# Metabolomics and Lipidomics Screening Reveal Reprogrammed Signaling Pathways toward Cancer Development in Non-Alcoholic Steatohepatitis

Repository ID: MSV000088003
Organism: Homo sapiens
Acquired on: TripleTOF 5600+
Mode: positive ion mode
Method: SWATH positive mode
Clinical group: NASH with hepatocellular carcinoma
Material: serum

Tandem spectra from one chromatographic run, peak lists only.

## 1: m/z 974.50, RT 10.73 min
972.6089	33
968.5800	22
967.3244	25
966.5249	51
965.5142	100
964.2085	27
964.0786	27
963.4533	21
961.4424	23
959.4218	23
958.9291	22
957.5671	23
955.5460	25
954.3080	23
954.2153	22
952.4979	28
951.4950	43
950.5342	41

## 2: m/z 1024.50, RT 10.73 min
1022.5679	19
1021.4392	18
1020.6430	24
1019.8853	19
1019.5441	26
1018.4291	20
1018.1603	35
1015.8522	20
1014.6097	22
1014.3921	18
1011.5411	57
1010.5688	55
1009.5590	100
1007.9704	18
1004.5344	18
1003.5304	28
1002.6077	35
999.7830	20

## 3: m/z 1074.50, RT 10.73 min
1068.0710	23
1065.5865	19
1063.3932	21
1062.9043	19
1061.8331	19
1061.0583	24
1060.8533	25
1060.6592	19
1060.1289	21
1059.5007	26
1059.2889	21
1057.6555	23
1055.5791	25
1054.6062	71
1053.5765	100
1052.6266	19
1051.0474	26
1050.5696	18

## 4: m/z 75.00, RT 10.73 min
73.0646	3
72.0796	4
70.0638	4
69.0450	11
65.0370	3
61.0389	23
60.0778	10
60.0526	10
59.0492	100
58.0279	7
56.0484	1
55.0509	4
54.0074	3
53.0405	6
53.0013	12
51.0221	5
50.0147	2

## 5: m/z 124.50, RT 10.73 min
121.0270	29
119.0878	18
118.0854	100
111.0577	12
109.0100	17
107.0695	22
93.0319	18
91.0510	12
84.0434	13
79.0538	13
73.0663	15
72.0790	25
70.0650	11
65.0378	36
59.0714	33
59.0497	27
58.0648	80
56.0483	11

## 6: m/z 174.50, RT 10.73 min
171.1447	44
171.1104	61
170.0935	60
163.1197	43
163.0313	42
162.1080	100
159.0783	42
158.0914	56
149.0188	74
136.0708	54
135.1073	56
135.0431	76
133.0674	41
120.0784	68
117.0612	51
107.0827	40
91.0531	56
55.0533	37

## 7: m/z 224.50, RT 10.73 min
220.1842	48
217.1024	26
207.1584	25
206.1603	17
205.1591	77
188.0712	20
185.1175	19
177.1239	23
173.0827	20
165.0509	30
159.0619	32
149.0226	100
147.1130	20
129.0683	18
117.0681	18
93.0696	25
77.0373	20
73.0638	20

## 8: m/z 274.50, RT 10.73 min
272.1882	2
259.2059	2
258.1137	2
257.1261	2
255.1800	5
254.1733	6
253.1418	2
250.1553	2
225.1011	2
223.0934	2
221.0842	3
205.0856	10
203.1065	2
201.0499	2
161.0918	2
150.0261	14
149.0233	100
121.0291	3

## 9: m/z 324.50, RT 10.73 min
317.1182	28
316.1354	25
315.1362	100
310.2030	26
302.1312	17
301.1214	70
300.2187	23
297.1260	19
291.1369	14
284.1122	15
283.1087	38
269.1265	17
255.1158	26
241.0977	24
231.1158	18
216.1009	23
215.1192	16
174.0903	15

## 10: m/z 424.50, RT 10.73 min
422.1599	46
417.1502	68
416.3114	43
416.0667	40
415.2721	31
415.1077	47
414.3056	40
413.2784	31
412.2793	100
409.1897	46
403.2363	28
401.1793	73
341.0098	30
337.2470	32
299.1350	97
198.0268	36
185.1164	37
133.0859	37

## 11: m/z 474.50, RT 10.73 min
466.3137	29
462.1420	24
460.2421	23
459.1670	20
447.1213	31
446.1215	36
445.1197	100
441.2937	20
430.2851	31
430.0874	27
429.0901	52
412.2771	28
369.1190	21
342.0150	38
341.0141	95
295.0998	28
207.0276	21
147.0641	20

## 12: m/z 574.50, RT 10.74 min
571.2875	12
569.2861	15
567.2927	10
566.3262	9
563.3856	9
561.4858	12
561.3791	9
560.3044	12
557.4492	9
471.2611	17
470.2594	59
469.2591	25
468.2455	39
467.2361	15
466.2357	11
345.1772	40
344.1687	90
343.1637	100

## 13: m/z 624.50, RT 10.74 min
620.4886	40
619.4975	66
618.4692	28
617.4625	54
617.3259	25
616.4626	22
616.3262	22
615.4464	30
615.3093	59
613.4393	23
613.3129	35
612.1838	51
611.1821	68
610.1835	100
448.3031	29
430.2989	41
356.0709	25
355.0701	67

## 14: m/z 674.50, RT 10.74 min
665.3307	38
664.3247	63
660.3813	23
659.3707	43
653.2997	21
651.3363	18
643.3528	31
642.3488	60
504.2693	21
488.2954	26
467.3139	17
466.3142	58
449.3083	35
448.3028	100
431.2966	22
430.2938	80
412.2805	45
204.0853	18

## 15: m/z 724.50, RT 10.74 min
721.2430	59
719.2366	73
718.2593	100
717.3655	42
714.2593	38
713.3575	56
711.3796	41
709.3640	54
708.4411	37
706.3879	43
704.2987	37
703.3051	45
702.2969	83
687.3959	40
627.1450	55
625.1428	47
608.1265	42
607.1251	55

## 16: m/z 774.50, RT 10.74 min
772.3865	43
770.4048	38
769.3182	57
768.4978	41
768.1282	52
767.1335	54
766.1924	36
766.1373	38
765.3504	77
762.4006	39
760.2182	60
759.2259	48
758.3823	100
758.2171	86
757.1882	32
753.4861	55
753.2720	32
752.4565	41

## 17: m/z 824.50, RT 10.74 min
824.5121	23
822.3427	22
821.5195	34
821.3852	30
819.4180	26
818.4316	29
817.4316	100
813.4413	23
812.5153	39
810.7268	23
809.3889	24
808.3802	31
807.2883	25
806.4102	37
804.4164	29
803.3939	29
801.4568	31
801.3859	59

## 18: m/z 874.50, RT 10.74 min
869.3500	42
868.5165	31
867.5078	26
866.4268	29
865.3656	45
864.5045	32
863.4667	41
861.4417	100
860.9296	32
859.4426	24
859.4022	32
857.5414	36
856.5478	30
854.3558	28
853.6882	35
852.4756	27
851.3610	31
577.5187	26

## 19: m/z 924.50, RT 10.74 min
921.5079	50
921.3488	26
921.0544	26
920.4756	25
919.4641	28
917.4473	17
914.3237	19
913.5708	16
912.2522	34
907.4704	32
906.4753	39
905.4683	100
905.3618	24
905.1647	25
904.8997	17
904.5292	24
903.4177	18
902.7557	23

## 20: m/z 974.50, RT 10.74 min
972.6052	38
971.3950	30
971.1612	18
968.1578	24
966.5561	20
966.4822	24
965.5190	100
964.5928	19
963.4672	23
962.4280	18
961.3738	20
959.4749	19
959.4094	21
954.4164	29
954.1348	17
951.5129	61
950.4993	60
947.2420	22

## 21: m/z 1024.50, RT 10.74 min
1020.6262	32
1020.3898	23
1020.1379	24
1019.5253	28
1015.6393	24
1015.4085	21
1014.7941	24
1011.8884	21
1011.6160	28
1010.5555	46
1009.5562	100
1007.5013	29
1003.3918	24
1002.6080	26
1002.4796	22
1002.3609	42
1002.1172	24
1000.6009	21

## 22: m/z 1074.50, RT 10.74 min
1070.6155	14
1068.5374	11
1067.5729	19
1067.1595	18
1065.9312	11
1064.4454	13
1063.0536	14
1061.5985	23
1061.1614	18
1059.1422	14
1055.5596	33
1054.5966	48
1053.5759	100
1051.5762	15
1051.4619	12
1051.2458	14
1050.9358	11
926.2254	11

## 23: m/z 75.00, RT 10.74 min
73.0647	5
72.0798	7
72.0436	5
71.0691	4
70.0638	9
69.0429	31
67.0529	3
65.0347	3
61.0866	4
61.0327	33
60.0785	4
60.0468	20
59.0483	100
58.8680	1
58.0599	9
55.0514	2
52.9991	13
51.0206	2

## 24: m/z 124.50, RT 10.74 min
122.0917	13
121.0279	18
120.0782	11
119.0872	18
118.0839	100
114.0665	11
93.0560	7
91.0545	8
77.0379	11
73.0636	15
72.0797	10
70.0622	19
67.0540	8
65.0371	17
59.0715	24
59.0475	16
58.0640	46
55.0538	7

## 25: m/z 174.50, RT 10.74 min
171.1493	55
170.0995	34
169.1210	36
162.1113	100
157.0948	67
152.1449	42
149.0233	88
135.1006	33
135.0452	68
133.0972	34
133.0623	41
120.0808	39
117.0665	35
105.0687	47
103.0452	47
93.0642	39
84.9569	39
77.0377	57

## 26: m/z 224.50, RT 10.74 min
220.1819	37
217.1086	42
205.1582	96
203.0564	27
185.1201	33
181.0885	31
177.1282	26
177.0562	25
165.0566	29
159.0676	49
149.0245	100
146.0624	25
145.1029	28
139.1128	24
131.0956	33
121.1000	26
91.0540	35
73.0649	25

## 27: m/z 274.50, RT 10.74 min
272.1880	3
271.1862	5
270.2809	4
263.0916	4
258.1120	4
255.1776	3
255.1135	4
254.1776	5
239.1389	2
233.0911	3
223.1010	3
221.1209	3
210.1843	5
205.0837	11
150.0586	2
150.0268	12
149.0238	100
57.0688	3

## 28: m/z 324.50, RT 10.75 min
316.1365	17
315.1348	100
310.2018	28
310.1378	15
301.1186	56
300.2179	22
297.1234	12
287.1372	20
283.1071	45
269.1265	17
255.1103	48
243.1158	12
241.0943	26
231.1112	17
227.1168	14
216.1064	14
215.1184	13
174.0899	16

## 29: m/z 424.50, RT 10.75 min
422.1681	44
417.1593	62
416.0714	64
415.2537	73
414.2892	34
412.2778	39
411.1961	30
409.1843	29
403.1806	33
401.1659	38
299.1371	100
295.1071	32
198.0299	37
185.1159	38
185.0498	44
149.0228	29
133.0901	32
112.8954	35

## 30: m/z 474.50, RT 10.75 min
460.2418	27
459.1709	27
453.2101	22
449.1381	26
447.1205	26
446.1202	32
445.1210	61
430.2902	26
430.0891	24
429.0887	62
412.2880	33
343.0222	28
342.0205	54
341.0177	100
221.0851	28
207.0302	22
147.0643	23
133.0866	28

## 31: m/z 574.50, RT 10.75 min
571.2484	13
569.3017	19
565.2118	21
563.4243	13
561.4848	16
559.4751	14
559.2791	12
551.5013	15
534.1990	12
471.2745	22
470.2607	57
469.2524	27
468.2473	31
467.2429	13
466.2312	18
345.1784	45
344.1715	81
343.1657	100

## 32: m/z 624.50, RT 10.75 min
619.4922	43
618.4794	15
617.4705	36
617.3255	20
616.3071	17
615.4387	22
615.3101	44
613.1819	26
612.1829	60
611.1865	49
610.1850	100
609.4110	22
448.3058	20
432.3104	19
430.2958	26
414.2983	18
357.0721	15
355.0706	55

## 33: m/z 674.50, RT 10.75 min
665.3324	33
664.3159	63
660.3753	20
659.3653	42
653.3906	14
643.3416	29
642.3433	81
624.3391	15
488.2948	14
467.3192	14
466.3159	51
449.3038	29
448.3026	100
431.2985	38
430.2917	84
412.2789	49
337.2484	18
204.0842	15

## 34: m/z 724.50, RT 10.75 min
722.4520	42
721.3063	27
719.2301	29
718.2661	64
717.3582	37
716.2564	28
714.3248	40
711.3501	26
709.3506	41
705.4002	42
702.2752	80
625.1343	43
610.1335	27
609.1174	40
608.1307	100
607.1292	72
421.0513	48
395.0595	26

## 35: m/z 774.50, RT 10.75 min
771.3907	49
768.4697	49
767.3373	61
767.2020	45
766.7865	45
766.1325	49
764.1359	50
761.6145	39
761.3715	53
761.2259	66
760.2131	39
759.3754	42
759.2274	55
758.3727	40
758.2277	100
757.3904	45
752.5032	46
751.3909	40

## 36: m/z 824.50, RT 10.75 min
824.4983	42
822.3290	53
821.3773	53
819.6382	47
819.4344	42
818.4733	38
817.3972	89
815.3692	66
813.3248	64
812.5198	57
811.3969	64
808.3267	100
807.4443	55
806.4371	92
805.4257	54
805.2281	49
802.3658	64
801.4012	88

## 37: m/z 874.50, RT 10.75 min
869.5300	47
869.3522	33
869.0460	43
867.5287	40
865.4027	42
863.4694	60
862.4382	73
861.4556	100
860.7341	35
859.3600	48
857.4440	43
856.5206	48
854.2649	31
852.7923	45
852.6155	46
852.3998	46
850.7717	32
646.4490	30

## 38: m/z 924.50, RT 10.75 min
922.4949	21
922.0070	12
921.4936	29
921.3910	12
919.4710	15
917.4197	12
915.8406	17
915.4302	12
914.7960	12
914.5266	14
910.3599	15
907.4625	15
906.4509	41
905.4668	100
905.1446	18
903.4464	21
901.4426	13
900.5942	15

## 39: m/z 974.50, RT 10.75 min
972.6053	100
971.6115	33
967.5146	40
966.8149	41
966.5795	52
965.5348	85
965.3751	53
963.3593	41
961.4196	56
960.5786	66
959.4287	39
958.5833	50
956.5526	58
955.7993	45
955.5834	35
955.3953	37
951.5007	82
947.5688	45

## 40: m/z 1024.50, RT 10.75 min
1019.6090	30
1018.6100	34
1016.6339	31
1015.3824	35
1014.9989	36
1014.7269	31
1014.5645	31
1014.1517	32
1012.8315	30
1011.5134	32
1010.5798	52
1009.9808	38
1009.5892	33
1009.5403	100
1008.5526	32
1004.6005	32
1003.5517	45
1002.0789	32

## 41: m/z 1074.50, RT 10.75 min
1070.3358	41
1069.8110	41
1067.5387	41
1067.1542	32
1064.5509	30
1062.6764	27
1062.4562	42
1059.6342	37
1055.5961	45
1054.5924	90
1054.0712	30
1053.8604	30
1053.6301	41
1053.5784	100
1052.6069	34
1051.5602	41
1051.3535	30
1051.1617	27

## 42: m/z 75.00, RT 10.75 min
72.0789	13
72.0415	5
70.0636	3
69.0666	2
69.0431	17
61.0381	6
60.0799	4
60.0480	4
59.0481	100
56.0476	9
55.0553	4
55.0152	1
53.0376	12
53.0026	14
50.0146	3

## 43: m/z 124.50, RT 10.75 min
121.0905	13
121.0291	9
118.0845	100
109.0680	10
109.0084	12
108.0771	15
107.0700	8
84.0437	10
79.0540	11
77.0375	9
73.0632	16
72.0794	17
70.0634	20
67.0474	10
65.0372	17
59.0705	27
59.0480	31
58.0638	86

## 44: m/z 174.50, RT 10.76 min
163.0392	48
162.1126	97
149.0213	100
135.0934	45
135.0436	71
133.0667	42
130.0749	58
120.0799	95
115.0549	43
105.0704	54
103.0548	49
93.0687	48
91.0543	75
84.9600	68
79.0534	43
77.0378	81
67.0534	44
65.0381	42

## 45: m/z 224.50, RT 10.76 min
220.1800	32
217.1607	25
210.1270	22
205.1577	100
203.0606	28
188.0688	21
185.1187	45
181.0873	21
177.0548	24
165.0549	36
159.0639	39
149.0238	82
145.0990	25
131.1025	20
129.0683	26
121.1005	23
93.0683	33
77.0367	25

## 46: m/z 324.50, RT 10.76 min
316.1353	21
315.1328	100
302.1224	18
301.1186	66
297.1212	18
291.1346	18
287.1340	35
284.1143	16
283.1059	33
269.1305	28
255.1108	37
241.0948	23
233.1206	17
231.1091	16
216.1013	22
215.1152	19
212.0912	15
174.0878	19

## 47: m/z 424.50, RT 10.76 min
422.1587	43
417.1627	35
417.0785	27
416.0742	94
415.1842	34
414.2986	57
413.2846	31
412.2831	100
410.1421	48
409.1905	49
401.1749	38
399.1753	24
299.1383	42
232.0282	29
198.0296	33
185.0517	36
168.0637	56
133.0897	26

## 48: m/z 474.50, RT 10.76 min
466.3093	21
464.2771	21
460.2364	27
457.2682	18
447.1218	23
446.1251	30
445.1198	100
430.2947	20
430.0930	19
429.0889	62
412.2910	19
369.1262	18
342.0215	26
341.0201	74
305.1540	24
273.1232	18
147.0673	19
133.0875	21

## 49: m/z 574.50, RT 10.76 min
570.3251	14
569.2916	15
564.3739	14
563.2323	11
561.4851	14
559.4669	17
555.2673	12
553.2993	13
551.2263	14
471.2685	16
470.2611	56
469.2548	30
468.2469	31
467.2369	12
466.2267	14
345.1747	35
344.1696	81
343.1637	100

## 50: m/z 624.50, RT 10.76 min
620.4923	23
619.4832	76
618.4637	21
617.4621	63
616.4382	17
615.4395	42
615.3022	56
613.4130	21
613.3153	41
613.1838	40
612.1797	45
611.1846	58
610.1826	100
448.3079	21
432.3057	20
430.2882	29
414.2996	32
355.0694	44

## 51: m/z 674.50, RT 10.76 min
667.3132	19
666.3288	20
665.3250	42
664.3267	87
663.2859	18
660.3687	18
659.3757	33
657.2482	22
655.3078	22
643.3504	22
642.3475	59
624.3334	19
488.3001	21
466.3161	48
449.3084	30
448.3067	100
430.2953	69
412.2862	40

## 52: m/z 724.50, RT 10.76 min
722.3774	45
717.3607	69
717.2470	44
716.3600	51
715.3558	57
714.3521	72
713.3476	62
711.1659	46
709.3402	62
704.2735	49
702.2803	100
701.3814	60
626.1514	42
625.1371	68
609.1330	58
608.1311	85
607.1162	62
421.0470	59

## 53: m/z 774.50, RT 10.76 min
771.3631	58
767.1752	38
766.1261	80
765.5226	35
765.3635	38
764.1734	37
764.1162	43
761.4000	44
760.4269	66
760.2170	59
759.3464	41
759.2118	100
758.2151	46
756.4003	40
756.2100	44
753.3382	41
752.4407	54
751.4458	38

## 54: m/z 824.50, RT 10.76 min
824.4936	36
822.6654	36
817.4923	40
817.4175	83
816.4527	67
815.3780	53
813.3309	39
813.1017	49
812.5095	38
811.5159	39
811.3280	53
809.3851	87
809.2556	47
808.3646	81
803.4111	85
803.3146	45
802.3940	69
801.3747	100

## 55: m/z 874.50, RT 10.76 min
871.5662	25
870.6290	24
868.5178	32
864.4311	26
863.4675	44
862.4446	25
861.4531	100
860.7410	43
860.0956	24
859.4276	35
857.3131	32
856.5504	34
855.4728	24
855.2582	25
854.6881	30
854.4099	34
853.4525	24
601.4995	25

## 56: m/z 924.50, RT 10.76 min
922.1832	28
920.7756	26
918.2600	27
917.3826	32
916.4892	22
916.3501	21
914.8593	29
913.3794	33
909.2800	22
908.5100	30
907.5264	22
906.4781	74
905.5416	24
905.4753	100
904.5241	24
903.4904	21
903.3918	39
901.1713	22

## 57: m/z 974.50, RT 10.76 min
972.6057	100
969.4466	44
966.9158	44
966.5336	77
966.4311	57
965.5681	91
965.4991	53
964.5986	71
964.0898	62
963.4988	40
960.8561	62
958.4198	40
958.1463	92
957.1953	79
955.4449	53
953.3594	60
952.5042	53
951.5269	92

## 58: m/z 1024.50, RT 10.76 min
1022.5482	26
1021.5084	23
1017.2286	25
1016.6104	40
1015.9003	24
1015.3978	33
1015.1653	28
1014.5218	21
1013.5667	27
1013.1330	21
1011.5643	22
1010.5483	54
1009.5469	100
1008.5400	23
1007.4922	25
1006.3862	24
1005.5568	27
1004.5173	27

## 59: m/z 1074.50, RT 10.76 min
1070.6740	26
1067.4834	42
1065.5203	55
1063.3854	31
1062.1884	28
1059.6267	28
1059.4817	39
1056.9725	27
1056.5350	29
1056.3279	30
1055.5472	34
1054.5868	69
1053.6034	100
1053.5452	38
1051.8167	31
1051.0853	30
1050.8247	40
1050.4507	26

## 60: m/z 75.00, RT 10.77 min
73.0641	7
72.0798	5
72.0431	3
71.0464	1
70.0646	8
69.0411	23
65.0422	3
63.9968	3
61.0347	15
60.0784	6
60.0465	10
59.0489	100
57.0354	4
55.0548	2
55.0147	3
53.0392	6
53.0000	7
51.0213	2

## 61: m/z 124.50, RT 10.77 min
121.0275	11
118.0849	100
107.0713	8
106.0629	11
103.0526	10
91.0535	10
84.0447	9
79.0553	8
77.0373	15
73.0650	27
72.0792	20
70.0638	15
65.0375	20
61.0279	8
59.0703	19
59.0472	22
58.0635	82
55.0536	11

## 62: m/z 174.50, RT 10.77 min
163.0399	67
162.1123	58
157.0958	29
150.0286	31
149.0225	100
143.0816	66
135.0461	69
133.0645	37
131.0880	33
127.0256	42
124.0852	29
120.0834	50
118.0594	36
105.0700	34
93.0584	38
91.0540	49
79.0535	36
70.0641	31

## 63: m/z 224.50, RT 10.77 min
220.1832	27
219.1707	26
217.1046	34
205.1559	100
203.0606	76
188.0705	21
185.1188	26
177.1244	28
165.0552	29
159.0660	23
149.0215	92
147.0777	22
129.0670	19
125.0123	28
121.0654	24
93.0674	24
91.0521	23
73.0645	21

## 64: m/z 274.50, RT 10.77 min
270.2784	3
269.1752	2
267.1944	2
263.1002	2
263.0294	10
258.1146	2
255.1743	3
255.1099	2
254.1742	3
225.1051	3
205.0853	6
185.0513	3
150.0275	14
149.0233	100
147.0879	2
121.0287	4
85.0293	2
57.0692	2

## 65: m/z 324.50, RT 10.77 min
316.1391	32
315.1346	100
310.1996	35
301.1172	77
287.1377	32
283.1065	39
269.1298	27
256.1181	27
255.1120	61
243.1123	27
241.0978	33
231.1158	29
227.1177	34
213.1012	29
212.0929	29
190.0877	23
188.0895	26
174.0924	29

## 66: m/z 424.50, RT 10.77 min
422.1700	29
417.1537	29
417.0818	26
416.0742	100
415.2948	33
415.2113	22
414.2992	51
414.2167	30
413.2864	30
412.2860	62
411.2307	22
409.1908	27
401.1762	36
299.1415	48
232.0296	31
185.1181	25
185.0516	31
168.0667	29

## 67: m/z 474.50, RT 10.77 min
472.3116	29
466.3221	40
460.2481	52
459.1674	27
451.2061	31
447.1213	34
446.1277	41
445.1203	100
430.2997	30
430.0909	48
429.0894	52
412.2894	31
342.0220	35
341.0218	95
305.1506	37
273.1216	35
221.0856	29
147.0664	28

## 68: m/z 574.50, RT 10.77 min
570.3066	17
569.2504	20
563.4208	22
561.4747	24
561.3882	19
559.4720	31
557.4486	19
553.3975	16
551.4719	27
551.2181	14
471.2664	17
470.2687	61
469.2578	24
468.2425	32
467.2458	15
345.1773	34
344.1708	79
343.1627	100

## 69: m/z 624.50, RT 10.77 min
619.4842	60
617.4711	38
615.4421	21
615.3176	24
613.4175	22
613.1823	19
612.1874	30
611.1898	57
610.1843	100
604.3414	22
450.3230	22
448.3059	22
432.3117	57
430.3019	28
415.3041	30
414.3009	79
356.0704	21
355.0707	54

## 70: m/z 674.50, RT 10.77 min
670.1948	14
665.3248	44
664.3199	100
660.3679	19
659.3708	26
657.2358	20
653.3154	17
643.3477	20
642.3478	59
488.2974	16
467.3157	16
466.3200	31
449.3094	28
448.3076	68
431.3005	18
430.2949	61
412.2863	40
204.0868	14

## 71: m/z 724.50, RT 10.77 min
722.3763	38
717.3749	50
714.3566	47
713.5674	42
713.3323	54
712.3239	53
708.4420	55
703.2983	39
702.2871	51
701.3774	89
701.2493	52
625.1352	71
610.1346	46
609.1204	40
608.1326	100
607.1225	46
421.0515	39
395.0668	55

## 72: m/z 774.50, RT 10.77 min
772.3865	54
771.3718	45
770.3961	80
766.1242	100
764.4260	68
764.0969	70
763.4333	46
763.3194	59
761.4277	64
761.2275	57
760.4203	64
760.2297	75
759.3749	85
758.2261	60
757.3813	76
755.3237	51
752.4504	50
542.0334	45

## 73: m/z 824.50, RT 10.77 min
822.0532	78
821.4578	89
819.4521	83
818.4378	53
817.4199	100
816.1903	55
815.3916	50
813.3549	50
811.3983	69
811.2880	83
809.4362	94
808.3659	49
806.7446	49
806.3676	49
805.2875	49
803.4006	88
801.4212	47
551.4902	50

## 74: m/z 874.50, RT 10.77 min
870.5333	47
868.5272	65
864.7582	78
864.4015	61
863.4752	54
862.7660	53
862.4464	91
861.5127	46
861.4451	100
860.3649	80
859.4454	53
857.6052	57
857.3517	42
852.4733	39
852.3129	37
851.4943	39
851.3188	41
579.5356	38
